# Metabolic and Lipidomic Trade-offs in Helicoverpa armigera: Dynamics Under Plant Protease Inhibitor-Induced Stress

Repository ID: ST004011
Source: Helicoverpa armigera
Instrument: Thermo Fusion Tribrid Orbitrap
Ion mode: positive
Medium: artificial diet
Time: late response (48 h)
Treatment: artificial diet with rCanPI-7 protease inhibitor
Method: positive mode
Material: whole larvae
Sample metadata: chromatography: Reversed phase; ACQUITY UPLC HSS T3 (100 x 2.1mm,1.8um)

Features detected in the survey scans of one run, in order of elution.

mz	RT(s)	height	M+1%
407.217	91	9.6e5	25
496.264	91	4.7e5	26
514.287	91	4.3e5	28
409.232	91	4.3e5	23
560.329	91	3.0e5	27
532.300	91	2.6e5	32
530.261	91	1.9e5	-
576.303	91	1.0e5	-
386.287	91	6.3e4	-
393.258	93	7.8e5	-
390.355	93	3.4e5	24
450.258	93	2.8e5	-
414.318	93	1.7e5	27
496.300	93	1.7e5	30
396.308	93	1.5e5	-
304.282	93	1.3e5	-
342.298	93	1.1e5	-
364.279	93	8.4e4	-
518.246	93	5.2e4	-
312.259	93	5.2e4	-
286.272	93	5.0e4	-
300.324	93	4.3e4	-
333.201	95	4.0e5	14
641.263	95	3.7e5	-
419.237	95	2.0e5	-
442.349	95	1.2e5	-
342.261	95	1.2e5	-
413.298	95	8.3e4	-
619.281	97	1.2e6	33
564.302	97	5.4e5	-
303.302	97	5.2e5	-
410.287	97	5.2e5	29
281.245	97	2.9e5	14
324.286	97	1.3e5	-
864.552	97	5.4e4	-
409.303	98	8.4e5	32
465.269	98	8.4e5	20
381.272	98	5.2e5	30
302.316	98	4.1e5	-
852.531	98	3.2e5	-
545.265	98	2.7e5	-
566.242	98	1.9e5	-
580.276	98	1.7e5	-
403.254	98	1.3e5	-
429.329	98	9.7e4	-
518.351	100	9.8e5	27
478.289	100	8.8e5	21
302.313	100	8.5e5	-
302.311	100	5.3e5	-
1118.572	100	4.4e5	64
966.609	100	3.2e5	63
701.386	100	2.3e5	-
850.515	100	1.7e5	-
659.339	100	1.7e5	-
440.334	100	1.6e5	-
832.505	100	1.5e5	-
546.279	100	1.4e5	-
300.751	100	1.3e5	-
470.345	100	1.1e5	-
911.576	100	9.8e4	-
267.193	100	7.8e4	-
500.310	102	9.8e5	32
1072.566	102	8.6e5	39
1039.593	102	7.9e5	56
1057.616	102	6.7e5	60
476.294	102	5.7e5	-
1043.552	102	5.7e5	53
306.277	102	4.6e5	32
514.840	102	3.6e5	-
476.290	102	3.4e5	-
504.268	102	2.5e5	-
944.627	102	2.1e5	-
1114.613	102	2.1e5	75
476.300	102	2.0e5	-
1094.549	102	1.6e5	55
288.251	102	1.3e5	-
371.196	102	1.2e5	-
202.076	102	9.2e4	-
276.202	102	7.9e4	-
1031.542	102	7.5e4	-
286.236	102	5.1e4	-
519.300	104	6.6e5	-
272.293	104	4.5e5	18
1019.528	104	4.2e5	46
973.523	104	3.9e5	48
521.838	104	3.7e5	-
514.230	104	3.5e5	-
522.255	104	2.4e5	-
1061.574	104	1.7e5	-
561.278	104	1.6e5	-
560.235	104	1.5e5	-
1016.071	104	1.5e5	-
355.282	104	1.3e5	-
1182.768	104	1.0e5	74
479.370	104	9.2e4	-
836.536	106	9.1e5	50
476.254	106	5.7e5	-
519.314	106	5.6e5	-
476.258	106	3.4e5	-
943.572	106	3.1e5	43
775.592	106	2.6e5	60
518.279	106	2.2e5	-
986.623	106	1.9e5	-
518.272	106	1.5e5	-
786.519	106	1.2e5	-
946.583	107	3.0e5	29
478.385	107	2.3e5	-
422.324	107	2.2e5	-
872.536	107	1.5e5	-
390.261	107	1.0e5	-
277.178	107	7.8e4	-
1045.557	107	7.1e4	-
965.555	107	5.7e4	-
429.269	109	1.2e6	23
544.261	109	1.0e6	-
490.287	109	7.4e5	23
542.309	109	6.9e5	13
458.263	109	3.9e5	-
445.244	109	3.9e5	18
806.547	109	2.9e5	32
506.261	109	2.9e5	-
426.258	109	2.5e5	-
293.173	109	1.4e5	-
544.276	109	1.3e5	-
984.551	109	1.2e5	-
1037.552	109	1.1e5	74
340.246	109	1.1e5	-
263.235	109	9.5e4	-
360.241	109	9.1e4	-
673.425	109	8.6e4	-
408.392	109	7.5e4	-
981.588	109	6.7e4	-
630.384	109	6.2e4	-
367.243	109	4.6e4	-
395.228	111	5.9e5	20
339.248	111	4.0e5	19
528.302	111	3.3e5	33
896.568	111	2.7e5	48
371.324	111	2.6e5	-
464.274	111	2.5e5	-
344.313	111	2.2e5	-
473.264	111	1.9e5	33
600.373	111	1.5e5	-
832.540	111	1.3e5	55
588.225	111	1.3e5	-
1024.639	111	1.2e5	-
526.311	111	1.2e5	-
437.371	111	7.5e4	-
339.262	111	7.0e4	-
424.303	111	6.9e4	-
826.517	111	6.4e4	-
438.258	111	6.3e4	-
338.339	111	4.3e4	-
509.284	113	1.1e6	30
491.274	113	4.0e5	38
531.266	113	2.0e5	-
502.288	113	1.8e5	29
358.329	113	1.6e5	-
506.285	113	1.2e5	-
269.209	113	9.7e4	-
842.512	113	8.4e4	-
407.228	113	7.4e4	-
362.324	113	7.3e4	-
506.343	113	7.0e4	-
706.425	113	6.7e4	-
1006.533	113	6.2e4	-
1030.556	113	5.9e4	-
393.306	113	5.4e4	-
358.270	113	4.4e4	-
390.282	113	4.4e4	-
372.308	115	7.4e5	24
862.539	115	4.0e5	50
846.544	115	3.5e5	54
328.319	115	2.1e5	25
608.290	115	1.6e5	-
910.573	115	1.4e5	-
404.253	115	8.6e4	-
641.263	115	7.4e4	-
280.262	115	7.4e4	-
424.360	115	7.3e4	-
681.479	115	6.9e4	-
401.236	115	6.6e4	-
333.201	115	6.4e4	-
560.226	115	5.2e4	-
369.272	117	1.1e6	23
969.588	117	4.9e5	55
310.244	117	4.7e5	-
832.562	117	4.5e5	46
1011.635	117	3.7e5	46
391.254	117	3.2e5	-
830.547	117	1.8e5	65
267.170	117	1.6e5	-
991.570	117	1.5e5	-
395.274	117	1.5e5	-
860.523	117	1.4e5	68
494.348	117	1.3e5	-
884.521	117	1.2e5	-
868.526	117	1.1e5	57
1013.552	117	1.1e5	-
340.228	117	1.0e5	-
